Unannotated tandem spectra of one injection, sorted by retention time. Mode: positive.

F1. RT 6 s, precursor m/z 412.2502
mz,intensity
83.081,11
88.109,14
100.108,100
149.067,9
289.981,8
291.920,11
292.866,8
307.915,18
308.041,6
325.273,17
351.877,5
351.902,5
351.979,6
354.177,6
395.242,7
395.299,5

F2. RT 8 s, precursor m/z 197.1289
mz,intensity
95.063,5
96.045,5
113.028,76
113.950,34
114.084,14
114.948,20
137.070,22
141.092,38
152.920,54
154.901,13
155.078,100
155.113,33
155.966,13
155.977,7

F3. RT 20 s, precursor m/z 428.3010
mz,intensity
88.108,52
100.108,23
102.123,40
137.065,25
138.066,16
165.059,21
165.083,4
166.062,16
173.075,8
183.068,100
184.071,79
185.081,11
209.102,6
271.142,22
299.141,8
329.150,4
368.097,6
368.109,4
372.140,5
375.160,8
393.159,6
393.191,17
410.098,7
410.123,5
410.169,10
410.200,11
411.165,24
411.207,7

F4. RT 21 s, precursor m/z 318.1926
mz,intensity
119.088,24
137.074,18
165.065,11
193.078,14
195.103,17
212.091,26
223.095,37
227.101,23
236.099,24
236.134,21
240.083,16
240.113,31
241.096,27
242.104,16
254.121,17
255.113,22
255.133,12
256.119,24
258.040,11
273.122,23
277.145,100
282.126,23
283.108,20
283.149,20
284.106,36
300.134,78
301.122,70
318.190,15

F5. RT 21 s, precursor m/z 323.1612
mz,intensity
104.993,19
128.953,7
180.977,7
209.077,6
241.043,7
241.101,9
262.981,100

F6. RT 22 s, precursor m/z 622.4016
mz,intensity
89.059,2
133.090,2
147.104,1
177.108,2
268.998,2
299.119,3
300.132,2
344.975,1
353.184,1
368.151,3
378.149,1
382.150,1
392.142,1
398.121,1
399.234,1
457.117,2
458.106,4
458.150,6
458.242,1
540.110,8
540.144,7
540.264,2
540.314,1
562.214,2
563.243,1
569.305,1
605.367,19
622.401,100

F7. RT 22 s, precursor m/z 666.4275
mz,intensity
89.057,2
133.089,3
177.113,1
184.071,1
268.992,3
299.119,2
314.973,1
344.989,2
356.112,1
359.160,1
360.185,1
381.134,2
420.965,1
433.987,2
438.188,1
443.201,1
453.201,2
502.981,3
553.258,2
584.178,2
606.240,7
606.289,3
649.279,1
649.312,5
649.390,1
649.415,9
649.448,1
666.429,100

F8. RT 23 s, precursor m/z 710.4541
mz,intensity
299.116,6
300.020,4
300.117,4
300.132,14
381.129,16
382.137,11
382.203,4
382.234,3
448.981,7
456.215,5
463.120,4
464.128,19
464.150,13
530.988,3
546.021,14
546.162,5
546.932,5
546.971,6
628.127,15
628.150,5
628.269,9
644.838,4
650.172,11
650.243,4
693.387,4
693.434,4
693.456,2
710.451,100

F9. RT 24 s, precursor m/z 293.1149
mz,intensity
123.040,6
128.954,100
135.006,15
137.053,5
137.100,7
179.071,10
205.075,7
211.037,5
211.094,29
219.095,8
232.973,6
233.082,7
233.116,40
235.092,17
235.131,35
275.165,5
275.211,10

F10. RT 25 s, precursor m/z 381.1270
mz,intensity
123.045,8
135.003,9
177.096,5
193.086,9
209.081,5
217.085,6
223.093,9
239.003,7
249.116,8
251.088,6
251.122,9
255.134,32
263.123,5
268.152,5
293.117,4
293.134,4
299.007,9
299.121,100
304.200,7
307.145,6
321.001,14
321.101,6
321.115,7
321.169,9
323.148,6
381.128,74

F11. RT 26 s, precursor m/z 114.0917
mz,intensity
55.021,2
55.058,6
67.057,2
68.052,2
69.073,12
71.053,1
71.087,1
72.083,2
77.041,5
79.056,16
81.059,1
86.062,1
86.099,2
96.082,11
97.067,3
114.093,100

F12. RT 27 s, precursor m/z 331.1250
mz,intensity
88.113,6
98.984,11
104.994,61
121.107,7
123.082,13
176.994,5
256.166,6
268.155,4
271.101,100
271.135,11
278.224,6
296.225,25
313.151,7
313.217,5
313.230,5
314.136,11
314.167,13
314.205,6

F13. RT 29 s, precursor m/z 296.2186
mz,intensity
149.023,7
162.131,4
164.106,4
179.146,8
195.073,5
236.162,80
250.188,4
278.176,4
279.170,6
279.217,8
296.220,100

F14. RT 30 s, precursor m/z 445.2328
mz,intensity
59.063,13
98.975,4
123.078,3
195.008,7
255.032,6
265.087,31
283.101,8
325.109,50
325.143,23
343.123,6
343.154,6
385.036,5
385.054,4
385.125,5
385.165,11
385.201,20
403.209,2
445.237,100

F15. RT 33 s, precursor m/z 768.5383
mz,intensity
376.259,100
393.286,64
751.513,13
768.537,21

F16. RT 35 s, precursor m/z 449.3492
mz,intensity
74.099,11
88.114,4
89.117,2
241.115,1
297.126,1
330.216,2
376.260,14
414.262,1
432.216,1
432.286,2
432.318,1
449.345,100

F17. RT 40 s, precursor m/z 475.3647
mz,intensity
100.114,5
376.260,65
475.364,100

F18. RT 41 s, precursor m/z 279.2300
mz,intensity
98.976,100
149.025,29
158.996,57
159.034,42
173.051,6
201.046,31
205.088,5
219.017,9
219.056,19
219.091,10
279.229,18

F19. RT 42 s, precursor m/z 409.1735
mz,intensity
308.199,23
374.245,21
392.254,100
409.175,57

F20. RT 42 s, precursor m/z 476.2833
mz,intensity
55.056,5
83.090,11
88.115,33
88.125,4
100.116,20
101.113,15
113.064,9
123.077,10
221.087,10
376.244,9
376.264,22
377.253,45
377.270,100
393.230,22
393.265,7
415.922,9
459.261,47
459.285,33
459.310,5

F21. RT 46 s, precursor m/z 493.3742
mz,intensity
102.128,27
374.247,1
392.254,1
394.258,1
493.372,100

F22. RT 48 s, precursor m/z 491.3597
mz,intensity
59.062,3
100.112,8
143.157,8
207.115,5
308.197,23
371.207,5
374.241,16
374.253,3
392.256,60
431.212,5
491.355,100

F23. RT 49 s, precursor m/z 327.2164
mz,intensity
77.042,7
80.974,5
98.985,100
146.917,7
152.060,11
152.067,9
171.076,15
174.994,40
181.092,6
215.027,48
224.103,9
228.092,11
229.101,9
233.042,11
250.997,45
263.166,5
273.213,5
309.173,8
310.191,8
310.228,8

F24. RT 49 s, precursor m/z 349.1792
mz,intensity
77.046,7
91.058,11
105.036,21
119.087,23
128.067,7
153.050,15
153.064,8
157.096,8
165.090,10
202.079,7
213.085,7
213.097,14
229.106,15
231.114,22
249.124,19
254.913,10
269.969,8
275.176,24
277.121,96
277.905,8
286.900,16
291.138,8
291.157,12
296.911,21
321.196,12
331.178,12
332.004,9
349.182,100

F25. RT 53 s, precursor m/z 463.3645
mz,intensity
59.067,1
88.113,11
141.134,1
376.259,4
403.152,3
404.164,1
405.263,1
463.364,100

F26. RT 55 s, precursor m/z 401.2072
mz,intensity
59.063,79
88.111,13
89.115,14
280.931,45
296.958,29
300.156,5
340.984,15
341.111,17
383.267,4
384.283,16
401.205,100

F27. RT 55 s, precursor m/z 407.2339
mz,intensity
59.064,44
88.112,9
97.075,4
121.061,4
219.105,8
222.886,4
269.987,2
286.859,9
286.922,3
286.978,11
287.142,2
287.994,7
347.082,7
389.303,3
407.234,100

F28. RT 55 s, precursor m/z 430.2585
mz,intensity
55.058,6
59.062,5
60.065,4
88.113,100
102.125,11
301.231,5
370.190,5
395.309,5
412.284,8
430.259,67

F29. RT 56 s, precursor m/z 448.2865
mz,intensity
59.064,2
83.089,1
88.111,13
100.114,10
100.121,1
413.318,3
431.231,2
431.316,5
448.288,100

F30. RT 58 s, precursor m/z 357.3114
mz,intensity
59.063,87
67.054,6
148.896,18
176.954,15
190.952,5
214.945,21
234.954,6
237.117,22
238.095,14
252.973,17
254.148,38
255.125,41
268.984,46
297.230,25
299.166,6
322.243,33
340.253,20
357.313,100

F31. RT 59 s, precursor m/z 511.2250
mz,intensity
119.088,7
181.030,2
215.043,2
275.067,2
333.134,6
393.146,25
393.166,4
433.180,12
511.225,100

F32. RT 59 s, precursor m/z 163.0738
mz,intensity
77.041,54
102.968,16
103.097,17
105.035,100
163.077,79

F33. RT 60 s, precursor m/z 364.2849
mz,intensity
88.114,100
119.086,8
143.083,5
193.155,4
199.992,4
273.165,5
319.166,5
329.164,7
329.208,9
329.232,5
347.175,25
347.220,13
347.240,6
364.280,47

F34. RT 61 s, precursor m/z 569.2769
mz,intensity
59.064,9
125.002,2
184.074,29
185.076,7
551.330,4
569.278,100

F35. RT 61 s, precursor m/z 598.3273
mz,intensity
88.079,1
88.113,12
433.190,3
477.169,21
511.205,2
511.224,3
511.243,2
516.309,1
518.380,3
538.222,17
553.232,3
598.334,100

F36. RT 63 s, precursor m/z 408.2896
mz,intensity
88.113,75
149.022,12
265.168,4
270.957,4
312.974,4
326.965,36
326.996,7
344.226,14
391.224,4
391.275,4
408.293,100

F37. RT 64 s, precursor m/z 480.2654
mz,intensity
88.115,100
119.085,6
195.139,21
281.057,26
400.312,20
463.286,22

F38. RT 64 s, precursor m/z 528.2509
mz,intensity
119.088,6
215.045,5
387.298,4
393.143,18
433.182,4
511.224,100

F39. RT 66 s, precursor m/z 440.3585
mz,intensity
71.087,4
88.114,13
89.064,6
100.123,5
102.129,6
314.978,6
319.165,7
339.214,15
387.301,5
422.280,5
423.103,7
423.279,8
423.330,88
440.363,100

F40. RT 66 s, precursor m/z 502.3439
mz,intensity
203.178,6
361.275,100
484.280,11
485.346,10
500.691,9
502.341,52

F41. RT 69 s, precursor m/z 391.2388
mz,intensity
59.064,8
121.031,7
149.022,100
167.034,10
261.150,8
279.161,4
391.244,41

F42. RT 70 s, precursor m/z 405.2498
mz,intensity
57.071,6
241.029,3
283.099,4
291.196,26
303.182,34
318.182,3
321.190,3
345.195,6
347.304,3
375.254,46
375.277,2
388.202,7
405.254,100

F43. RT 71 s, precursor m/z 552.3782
mz,intensity
184.072,13
494.324,100
552.378,21

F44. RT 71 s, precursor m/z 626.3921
mz,intensity
184.073,14
550.330,6
568.341,100
626.396,12

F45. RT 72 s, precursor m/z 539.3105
mz,intensity
104.110,9
162.947,2
184.071,4
240.101,8
240.109,7
319.200,6
337.273,7
337.288,2
376.196,2
435.167,8
455.187,24
502.333,8
539.317,100

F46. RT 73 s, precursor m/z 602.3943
mz,intensity
184.073,17
526.332,6
544.340,100
602.393,12

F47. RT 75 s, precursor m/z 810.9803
mz,intensity
104.109,5
133.089,1
184.075,1
291.229,2
304.187,1
337.253,1
455.194,2
464.309,1
499.225,1
502.322,1
520.337,2
526.318,2
539.323,2
542.311,2
544.354,1
551.289,1
551.317,4
551.824,1
558.285,5
590.305,1
638.276,1
793.520,1
793.546,2
810.980,100

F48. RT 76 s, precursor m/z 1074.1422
mz,intensity
184.070,2
483.246,5
484.259,3
508.253,2
520.344,29
521.335,9
534.358,3
542.324,32
543.325,10
543.358,2
544.341,11
545.346,4
548.271,3
566.317,6
567.328,2
568.333,5
569.350,3
590.326,4
823.499,3
835.486,3
1013.492,3
1039.675,9
1061.604,4
1061.657,25
1062.626,4
1062.673,20
1063.662,5
1074.137,100

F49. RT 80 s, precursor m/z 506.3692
mz,intensity
72.084,5
88.114,1
100.109,1
101.110,7
102.108,1
102.131,20
125.098,1
137.128,1
170.060,11
184.073,3
303.200,3
305.179,2
305.191,3
333.182,3
337.273,9
337.286,5
348.195,1
365.275,19
375.251,1
376.253,4
405.238,4
406.255,9
407.239,6
407.266,2
488.320,5
506.363,100

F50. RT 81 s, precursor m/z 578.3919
mz,intensity
184.073,12
502.328,7
520.341,100
578.393,12

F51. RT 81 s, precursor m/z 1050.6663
mz,intensity
104.111,1
184.074,1
520.337,7
521.343,3
534.354,1
542.322,3
543.321,1
790.989,1
791.491,1
958.529,1
1038.666,1
1039.675,8
1040.658,1
1040.695,1
1047.286,1
1047.786,1
1050.656,100

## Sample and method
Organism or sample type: Mus musculus
Run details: genotype: db/m; health: control; enos background: +/+; material: plasma
Project: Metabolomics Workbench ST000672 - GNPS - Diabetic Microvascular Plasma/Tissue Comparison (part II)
